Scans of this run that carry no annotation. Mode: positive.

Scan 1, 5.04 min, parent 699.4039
moz 298.219 | I 10000;
moz 699.397 | I 6626;
moz 300.228 | I 5205;
moz 315.108 | I 3577;
moz 407.280 | I 3049;
moz 299.214 | I 2725;
moz 553.333 | I 2439;
moz 421.233 | I 2317;
moz 422.248 | I 1586;
moz 244.154 | I 1504;
moz 85.024 | I 1342;
moz 302.206 | I 1342;
moz 304.189 | I 1342;
moz 89.062 | I 1219;
moz 211.137 | I 1179;
moz 219.125 | I 1179;
moz 303.209 | I 1179;
moz 346.145 | I 1179;
moz 395.155 | I 1179;
moz 432.091 | I 1179;
moz 317.105 | I 1016;
moz 132.981 | I 975

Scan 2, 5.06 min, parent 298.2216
moz 298.218 | I 10000;
moz 184.076 | I 3311;
moz 159.068 | I 2712;
moz 185.085 | I 2004;
moz 172.077 | I 1835;
moz 186.090 | I 869;
moz 198.091 | I 463;
moz 168.082 | I 460;
moz 160.074 | I 332;
moz 173.080 | I 307;
moz 183.068 | I 204;
moz 199.094 | I 112;
moz 214.117 | I 98;
moz 210.093 | I 82;
moz 187.095 | I 72;
moz 158.062 | I 70;
moz 169.084 | I 69;
moz 174.075 | I 60;
moz 212.102 | I 58;
moz 296.206 | I 57;
moz 228.146 | I 53

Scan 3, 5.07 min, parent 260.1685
moz 260.168 | I 10000;
moz 175.062 | I 3860;
moz 188.071 | I 1423;
moz 146.061 | I 1250;
moz 176.068 | I 1218;
moz 147.071 | I 1054;
moz 186.059 | I 707;
moz 258.152 | I 609;
moz 163.062 | I 500;
moz 192.086 | I 348;
moz 200.119 | I 315;
moz 116.049 | I 304;
moz 135.062 | I 304;
moz 174.058 | I 304;
moz 189.081 | I 272;
moz 131.069 | I 261;
moz 190.087 | I 261;
moz 133.051 | I 239;
moz 161.057 | I 239;
moz 118.076 | I 228;
moz 172.075 | I 228

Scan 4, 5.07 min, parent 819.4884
moz 421.230 | I 10000;
moz 314.214 | I 2832;
moz 321.141 | I 2688;
moz 422.232 | I 2639;
moz 146.988 | I 1404;
moz 315.218 | I 1187;
moz 527.324 | I 1089;
moz 259.148 | I 799;
moz 528.341 | I 751;
moz 377.194 | I 654;
moz 532.106 | I 581;
moz 221.054 | I 557;
moz 817.527 | I 533;
moz 288.188 | I 484;
moz 524.809 | I 484;
moz 562.115 | I 484

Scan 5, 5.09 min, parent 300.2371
moz 300.233 | I 10000;
moz 298.217 | I 3755;
moz 159.068 | I 2411;
moz 184.076 | I 1602;
moz 172.077 | I 1343;
moz 185.083 | I 920;
moz 186.090 | I 339;
moz 173.081 | I 287;
moz 160.076 | I 187;
moz 168.082 | I 165;
moz 198.096 | I 132;
moz 175.063 | I 89;
moz 174.087 | I 59;
moz 158.062 | I 57;
moz 200.103 | I 57

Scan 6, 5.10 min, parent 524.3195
moz 381.259 | I 10000;
moz 357.187 | I 9561;
moz 211.131 | I 7656;
moz 187.061 | I 1884;
moz 169.043 | I 1461;
moz 358.197 | I 916;
moz 281.122 | I 828;
moz 371.189 | I 704;
moz 271.128 | I 651;
moz 290.127 | I 651;
moz 101.062 | I 634;
moz 177.005 | I 616;
moz 81.069 | I 563;
moz 170.053 | I 563;
moz 333.188 | I 563;
moz 300.179 | I 528;
moz 409.168 | I 528;
moz 185.014 | I 511;
moz 251.084 | I 511;
moz 171.136 | I 493;
moz 87.046 | I 475;
moz 188.066 | I 475

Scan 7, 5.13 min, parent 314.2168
moz 314.213 | I 10000;
moz 175.063 | I 3276;
moz 159.067 | I 2371;
moz 312.228 | I 1942;
moz 188.071 | I 1682;
moz 184.076 | I 1375;
moz 146.060 | I 992;
moz 198.092 | I 984;
moz 189.077 | I 928;
moz 174.055 | I 798;
moz 147.067 | I 711;
moz 176.067 | I 602;
moz 172.075 | I 490;
moz 185.086 | I 421;
moz 199.094 | I 377;
moz 296.197 | I 347;
moz 173.085 | I 316;
moz 216.101 | I 295;
moz 209.083 | I 282;
moz 214.088 | I 277;
moz 160.073 | I 269;
moz 186.085 | I 256

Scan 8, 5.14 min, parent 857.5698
moz 527.318 | I 10000;
moz 528.318 | I 2283;
moz 381.259 | I 1748;
moz 357.187 | I 1047;
moz 211.132 | I 788;
moz 529.324 | I 448;
moz 382.259 | I 310;
moz 530.323 | I 168;
moz 358.183 | I 158;
moz 353.241 | I 138;
moz 187.052 | I 128;
moz 135.121 | I 125;
moz 210.114 | I 121;
moz 527.084 | I 118;
moz 383.276 | I 114;
moz 117.094 | I 101;
moz 231.145 | I 101;
moz 297.150 | I 101;
moz 775.009 | I 101

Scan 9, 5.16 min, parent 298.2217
moz 298.218 | I 10000;
moz 184.076 | I 3220;
moz 185.082 | I 2520;
moz 159.069 | I 2279;
moz 172.077 | I 1381;
moz 186.089 | I 1137;
moz 168.082 | I 551;
moz 198.091 | I 316;
moz 160.072 | I 289;
moz 173.081 | I 262;
moz 158.055 | I 127;
moz 199.094 | I 98;
moz 200.107 | I 89;
moz 170.064 | I 87;
moz 212.101 | I 85;
moz 214.126 | I 79;
moz 130.064 | I 78;
moz 145.047 | I 58;
moz 228.132 | I 55;
moz 174.085 | I 54

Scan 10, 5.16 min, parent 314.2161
moz 314.212 | I 10000;
moz 175.063 | I 2432;
moz 162.057 | I 1686;
moz 146.062 | I 1508;
moz 159.068 | I 1433;
moz 188.071 | I 1384;
moz 174.056 | I 1365;
moz 198.091 | I 1285;
moz 184.072 | I 1053;
moz 172.073 | I 1008;
moz 158.060 | I 914;
moz 312.212 | I 687;
moz 186.063 | I 539;
moz 160.076 | I 529;
moz 245.102 | I 499;
moz 176.069 | I 490;
moz 147.066 | I 405;
moz 202.090 | I 381;
moz 132.041 | I 366;
moz 185.082 | I 351;
moz 200.098 | I 351;
moz 170.068 | I 331

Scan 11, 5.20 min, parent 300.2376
moz 300.234 | I 10000;
moz 298.218 | I 2620;
moz 159.069 | I 1569;
moz 172.077 | I 1259;
moz 184.077 | I 951;
moz 185.084 | I 794;
moz 186.089 | I 337;
moz 173.083 | I 287;
moz 160.073 | I 234;
moz 168.081 | I 153;
moz 214.124 | I 78;
moz 198.092 | I 74

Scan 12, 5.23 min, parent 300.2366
moz 298.218 | I 10000;
moz 159.069 | I 9689;
moz 184.077 | I 4075;
moz 185.084 | I 3930;
moz 172.078 | I 3241;
moz 173.078 | I 2590;
moz 168.084 | I 1123;
moz 160.079 | I 978;
moz 186.086 | I 887;
moz 198.088 | I 851;
moz 146.057 | I 833;
moz 270.191 | I 833;
moz 133.106 | I 706;
moz 174.086 | I 670;
moz 209.090 | I 634;
moz 83.078 | I 598;
moz 191.151 | I 580;
moz 161.138 | I 562;
moz 187.057 | I 525;
moz 200.110 | I 507;
moz 175.054 | I 471;
moz 188.070 | I 453

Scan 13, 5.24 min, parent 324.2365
moz 324.235 | I 10000;
moz 172.076 | I 3650;
moz 198.091 | I 3408;
moz 199.099 | I 2842;
moz 159.071 | I 2634;
moz 184.076 | I 1846;
moz 160.077 | I 1022;
moz 183.069 | I 964;
moz 210.087 | I 931;
moz 185.083 | I 823;
moz 211.099 | I 623;
moz 186.098 | I 565;
moz 212.104 | I 549;
moz 187.097 | I 457;
moz 173.079 | I 432;
moz 200.101 | I 424;
moz 170.063 | I 341;
moz 268.172 | I 333;
moz 256.170 | I 316;
moz 147.065 | I 308;
moz 180.080 | I 308;
moz 81.069 | I 299

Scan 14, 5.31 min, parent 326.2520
moz 326.248 | I 10000;
moz 324.230 | I 8311;
moz 172.077 | I 5605;
moz 159.068 | I 2666;
moz 185.082 | I 2615;
moz 184.077 | I 2510;
moz 198.093 | I 2148;
moz 158.061 | I 736;
moz 173.081 | I 646;
moz 199.096 | I 631;
moz 160.077 | I 579;
moz 210.098 | I 473;
moz 200.107 | I 436;
moz 186.096 | I 413;
moz 146.029 | I 376;
moz 270.075 | I 338;
moz 190.037 | I 331;
moz 145.049 | I 308;
moz 183.067 | I 308;
moz 187.101 | I 308;
moz 201.108 | I 308;
moz 161.078 | I 278

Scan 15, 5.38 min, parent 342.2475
moz 342.244 | I 10000;
moz 159.068 | I 2668;
moz 340.229 | I 2242;
moz 176.071 | I 1870;
moz 184.072 | I 1664;
moz 198.095 | I 1472;
moz 160.071 | I 1210;
moz 196.080 | I 1169;
moz 325.231 | I 1169;
moz 172.076 | I 1155;
moz 324.238 | I 1114;
moz 162.060 | I 1031;
moz 175.064 | I 853;
moz 254.158 | I 743;
moz 282.181 | I 743;
moz 95.085 | I 660;
moz 173.081 | I 605;
moz 186.095 | I 509;
moz 200.103 | I 509;
moz 123.080 | I 495;
moz 146.047 | I 468;
moz 214.118 | I 468

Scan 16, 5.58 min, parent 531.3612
moz 153.129 | I 10000;
moz 171.138 | I 5361;
moz 161.132 | I 5127;
moz 137.132 | I 4141;
moz 179.142 | I 3828;
moz 135.117 | I 3481;
moz 95.084 | I 2969;
moz 180.148 | I 1311;
moz 162.140 | I 1160;
moz 154.135 | I 1021;
moz 172.144 | I 859;
moz 511.321 | I 800;
moz 119.086 | I 789;
moz 133.100 | I 765;
moz 151.150 | I 707;
moz 155.145 | I 684;
moz 512.334 | I 545;
moz 197.157 | I 534;
moz 83.083 | I 464;
moz 93.073 | I 406;
moz 173.142 | I 406;
moz 401.310 | I 406

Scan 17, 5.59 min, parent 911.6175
moz 553.334 | I 10000;
moz 554.338 | I 2734;
moz 407.280 | I 1570;
moz 357.185 | I 1221;
moz 211.132 | I 993;
moz 408.277 | I 692;
moz 555.342 | I 550;
moz 381.253 | I 344;
moz 169.055 | I 245;
moz 577.527 | I 198;
moz 294.946 | I 189;
moz 389.410 | I 176;
moz 490.278 | I 163;
moz 358.185 | I 159;
moz 396.004 | I 150;
moz 237.173 | I 146;
moz 409.292 | I 142;
moz 480.197 | I 142;
moz 534.284 | I 142;
moz 704.962 | I 133;
moz 276.927 | I 129;
moz 340.182 | I 129

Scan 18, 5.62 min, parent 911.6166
moz 553.337 | I 10000;
moz 554.337 | I 3826;
moz 555.346 | I 1377;
moz 384.221 | I 1072;
moz 407.275 | I 828;
moz 357.185 | I 621;
moz 577.512 | I 524;
moz 409.289 | I 439;
moz 317.269 | I 426;
moz 418.160 | I 390;
moz 187.062 | I 365;
moz 211.132 | I 341;
moz 354.928 | I 341;
moz 162.078 | I 329;
moz 179.140 | I 329;
moz 408.298 | I 329;
moz 171.061 | I 317;
moz 283.156 | I 317;
moz 449.271 | I 317;
moz 353.261 | I 305;
moz 383.205 | I 292;
moz 800.196 | I 280

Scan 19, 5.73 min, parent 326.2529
moz 326.248 | I 10000;
moz 185.083 | I 3413;
moz 186.091 | I 2698;
moz 159.070 | I 2421;
moz 172.073 | I 2262;
moz 173.081 | I 2103;
moz 226.124 | I 1508;
moz 153.117 | I 1469;
moz 179.020 | I 1389;
moz 175.127 | I 1310;
moz 158.062 | I 1270;
moz 177.056 | I 1270;
moz 275.772 | I 1270;
moz 224.030 | I 1230;
moz 221.110 | I 1071;
moz 189.006 | I 1031;
moz 229.143 | I 1031;
moz 146.031 | I 992;
moz 168.081 | I 952;
moz 256.160 | I 952;
moz 227.098 | I 912;
moz 188.078 | I 833

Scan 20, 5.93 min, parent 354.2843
moz 172.076 | I 10000;
moz 159.067 | I 5262;
moz 352.262 | I 4014;
moz 243.190 | I 2697;
moz 174.084 | I 2566;
moz 186.095 | I 2566;
moz 198.096 | I 2039;
moz 173.076 | I 1711;
moz 322.308 | I 1579;
moz 184.080 | I 1315

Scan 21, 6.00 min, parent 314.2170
moz 314.214 | I 10000;
moz 175.068 | I 2430;
moz 260.061 | I 1046;
moz 156.097 | I 1016;
moz 159.065 | I 984;
moz 154.017 | I 954;
moz 296.330 | I 954;
moz 147.073 | I 923;
moz 183.069 | I 923;
moz 188.070 | I 923;
moz 184.062 | I 862;
moz 202.198 | I 862;
moz 189.085 | I 831;
moz 172.071 | I 769;
moz 146.055 | I 739;
moz 271.155 | I 615;
moz 297.326 | I 615;
moz 174.063 | I 554

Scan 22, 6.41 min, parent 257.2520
moz 175.063 | I 10000;
moz 186.062 | I 5786;
moz 176.074 | I 2786;
moz 129.070 | I 2214;
moz 172.079 | I 1857;
moz 187.049 | I 1857;
moz 200.110 | I 1571;
moz 201.076 | I 1571;
moz 146.062 | I 1500;
moz 104.044 | I 1428;
moz 188.079 | I 1428;
moz 174.050 | I 1357;
moz 202.084 | I 1000

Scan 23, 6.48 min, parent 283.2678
moz 186.054 | I 10000;
moz 175.064 | I 3333;
moz 202.086 | I 2703;
moz 188.068 | I 2162;
moz 107.078 | I 1847;
moz 163.156 | I 1487;
moz 201.076 | I 1487;
moz 147.065 | I 1442;
moz 122.078 | I 1396;
moz 93.070 | I 1351;
moz 198.095 | I 1351;
moz 174.816 | I 1306;
moz 200.079 | I 1261;
moz 215.086 | I 1261;
moz 92.046 | I 1216;
moz 111.077 | I 1216;
moz 82.076 | I 1171;
moz 192.068 | I 1171;
moz 229.752 | I 1126;
moz 77.034 | I 1081;
moz 135.121 | I 1081;
moz 199.092 | I 1081

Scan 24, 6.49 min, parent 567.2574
moz 294.064 | I 10000;
moz 295.061 | I 3235;
moz 567.253 | I 2335;
moz 496.280 | I 851;
moz 101.056 | I 827;
moz 139.144 | I 827;
moz 267.021 | I 730;
moz 286.175 | I 706;
moz 177.158 | I 681;
moz 247.251 | I 657;
moz 270.201 | I 657;
moz 304.180 | I 657;
moz 158.961 | I 632;
moz 265.226 | I 632;
moz 125.097 | I 608;
moz 135.121 | I 608;
moz 324.106 | I 608;
moz 167.148 | I 584;
moz 295.998 | I 584;
moz 510.380 | I 584;
moz 287.203 | I 560;
moz 327.038 | I 535

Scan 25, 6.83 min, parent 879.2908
moz 471.102 | I 10000;
moz 473.101 | I 4229;
moz 172.119 | I 2489;
moz 472.102 | I 2250;
moz 116.051 | I 1163;
moz 286.034 | I 913;
moz 474.103 | I 891;
moz 288.036 | I 468;
moz 568.769 | I 391;
moz 174.117 | I 326;
moz 270.023 | I 315;
moz 415.194 | I 304;
moz 426.965 | I 283;
moz 567.386 | I 283;
moz 173.115 | I 272;
moz 322.055 | I 272;
moz 578.784 | I 261;
moz 633.026 | I 261;
moz 400.277 | I 239;
moz 128.145 | I 228;
moz 395.163 | I 228;
moz 428.349 | I 228

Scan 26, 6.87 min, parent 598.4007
moz 596.289 | I 10000;
moz 598.395 | I 6152;
moz 270.186 | I 2268;
moz 272.207 | I 1306;
moz 313.105 | I 1272;
moz 296.200 | I 1203;
moz 176.066 | I 1134;
moz 288.201 | I 1134;
moz 231.136 | I 1065;
moz 315.206 | I 997;
moz 172.071 | I 962;
moz 324.233 | I 928;
moz 581.352 | I 928;
moz 582.379 | I 928;
moz 297.210 | I 894;
moz 563.356 | I 894;
moz 174.058 | I 859;
moz 327.108 | I 859;
moz 424.178 | I 859;
moz 595.458 | I 859;
moz 286.187 | I 790;
moz 310.235 | I 790

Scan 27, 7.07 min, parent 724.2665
moz 685.441 | I 10000;
moz 686.445 | I 3176;
moz 683.234 | I 2013;
moz 685.236 | I 958;
moz 684.235 | I 679;
moz 667.205 | I 451;
moz 687.447 | I 346;
moz 359.051 | I 338;
moz 415.108 | I 290;
moz 686.238 | I 276;
moz 551.340 | I 175;
moz 703.435 | I 158;
moz 549.229 | I 140;
moz 417.122 | I 121;
moz 361.057 | I 118;
moz 381.073 | I 118;
moz 495.261 | I 113;
moz 627.168 | I 107;
moz 395.001 | I 102;
moz 652.195 | I 102;
moz 685.929 | I 102

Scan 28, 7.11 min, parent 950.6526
moz 286.183 | I 10000;
moz 288.199 | I 7827;
moz 287.189 | I 1548;
moz 289.205 | I 1089;
moz 290.200 | I 117;
moz 178.221 | I 107;
moz 284.334 | I 105

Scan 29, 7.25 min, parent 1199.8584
moz 537.394 | I 10000;
moz 538.399 | I 2834;
moz 685.434 | I 1707;
moz 539.396 | I 745;
moz 686.432 | I 501;
moz 540.400 | I 313;
moz 535.395 | I 117;
moz 687.442 | I 108

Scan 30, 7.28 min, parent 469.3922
moz 368.351 | I 10000;
moz 311.294 | I 8415;
moz 172.111 | I 5999;
moz 116.049 | I 2666;
moz 81.069 | I 2583;
moz 467.350 | I 2417;
moz 209.071 | I 2249;
moz 268.026 | I 2166;
moz 394.357 | I 2166;
moz 185.136 | I 1916;
moz 328.308 | I 1916;
moz 399.092 | I 1750;
moz 128.152 | I 1667;
moz 369.362 | I 1583

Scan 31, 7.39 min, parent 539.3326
moz 497.278 | I 10000;
moz 498.281 | I 3806;
moz 441.218 | I 2013;
moz 539.329 | I 1321;
moz 537.397 | I 847;
moz 286.173 | I 619;
moz 459.216 | I 519;
moz 515.292 | I 428;
moz 499.282 | I 374;
moz 537.531 | I 364;
moz 309.143 | I 337;
moz 395.421 | I 273;
moz 285.931 | I 264;
moz 287.183 | I 237;
moz 496.854 | I 237;
moz 258.154 | I 228;
moz 369.211 | I 219;
moz 411.152 | I 219;
moz 473.087 | I 219;
moz 536.415 | I 219;
moz 158.969 | I 210;
moz 372.948 | I 200

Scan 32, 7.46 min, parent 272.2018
moz 272.206 | I 10000;
moz 159.074 | I 3286;
moz 172.074 | I 2937;
moz 184.075 | I 2517;
moz 173.082 | I 2028;
moz 270.188 | I 1923;
moz 219.107 | I 1433;
moz 146.067 | I 1189;
moz 147.082 | I 1154;
moz 174.050 | I 1084;
moz 259.200 | I 804;
moz 186.075 | I 734;
moz 216.107 | I 734;
moz 168.082 | I 699;
moz 242.118 | I 699

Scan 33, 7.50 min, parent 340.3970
moz 340.394 | I 10000;
moz 175.070 | I 1089;
moz 188.088 | I 825;
moz 226.087 | I 792

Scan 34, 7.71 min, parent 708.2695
moz 667.244 | I 10000;
moz 669.241 | I 4866;
moz 668.246 | I 4067;
moz 651.211 | I 1394;
moz 670.240 | I 1184;
moz 383.085 | I 1139;
moz 333.063 | I 923;
moz 685.246 | I 844;
moz 299.030 | I 827;
moz 461.071 | I 725;
moz 653.210 | I 714;
moz 435.126 | I 708;
moz 315.059 | I 668;
moz 652.209 | I 646;
moz 433.119 | I 623;
moz 611.173 | I 578;
moz 317.046 | I 544;
moz 415.115 | I 499;
moz 671.216 | I 442;
moz 293.014 | I 408;
moz 279.113 | I 368;
moz 479.081 | I 351

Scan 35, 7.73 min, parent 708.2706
moz 667.244 | I 10000;
moz 668.248 | I 4700;
moz 669.239 | I 3054;
moz 651.211 | I 2484;
moz 299.032 | I 2294;
moz 405.009 | I 902;
moz 433.134 | I 870;
moz 343.027 | I 854;
moz 383.081 | I 791;
moz 479.076 | I 791;
moz 653.204 | I 791;
moz 399.083 | I 775;
moz 447.043 | I 775;
moz 685.257 | I 775;
moz 671.232 | I 728;
moz 310.844 | I 712;
moz 333.061 | I 712;
moz 301.022 | I 649;
moz 334.070 | I 633;
moz 385.083 | I 633;
moz 335.063 | I 585;
moz 401.097 | I 585

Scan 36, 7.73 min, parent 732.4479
moz 732.445 | I 10000;
moz 526.289 | I 2101;
moz 226.951 | I 1428;
moz 370.137 | I 1344;
moz 258.150 | I 1204;
moz 286.173 | I 1121;
moz 426.179 | I 1064;
moz 213.111 | I 980;
moz 338.124 | I 980;
moz 527.287 | I 980;
moz 159.067 | I 952;
moz 241.147 | I 897;
moz 275.150 | I 897;
moz 276.173 | I 897;
moz 146.063 | I 812;
moz 729.033 | I 812;
moz 490.226 | I 784;
moz 438.184 | I 756;
moz 198.088 | I 728;
moz 287.173 | I 700;
moz 173.077 | I 672;
moz 459.355 | I 672

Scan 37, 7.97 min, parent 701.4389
moz 701.433 | I 10000;
moz 158.961 | I 1803;
moz 226.950 | I 1666;
moz 227.959 | I 1202;
moz 249.150 | I 901;
moz 244.149 | I 738;
moz 294.947 | I 629;
moz 645.372 | I 547

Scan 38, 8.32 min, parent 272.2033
moz 270.182 | I 10000;
moz 175.064 | I 6313;
moz 185.086 | I 6313;
moz 172.076 | I 5087;
moz 159.070 | I 4913;
moz 184.076 | I 4123;
moz 160.071 | I 2895;
moz 200.098 | I 2895;
moz 162.053 | I 2807;
moz 130.063 | I 2368;
moz 198.087 | I 2193;
moz 137.046 | I 2017;
moz 212.151 | I 2017

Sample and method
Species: Pseudomonas aeruginosa
MS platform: microTOF LC
Genotype: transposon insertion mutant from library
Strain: PA14
Extract: ethyl acetate/methanol
Study: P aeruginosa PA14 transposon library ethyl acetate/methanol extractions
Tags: proteomics
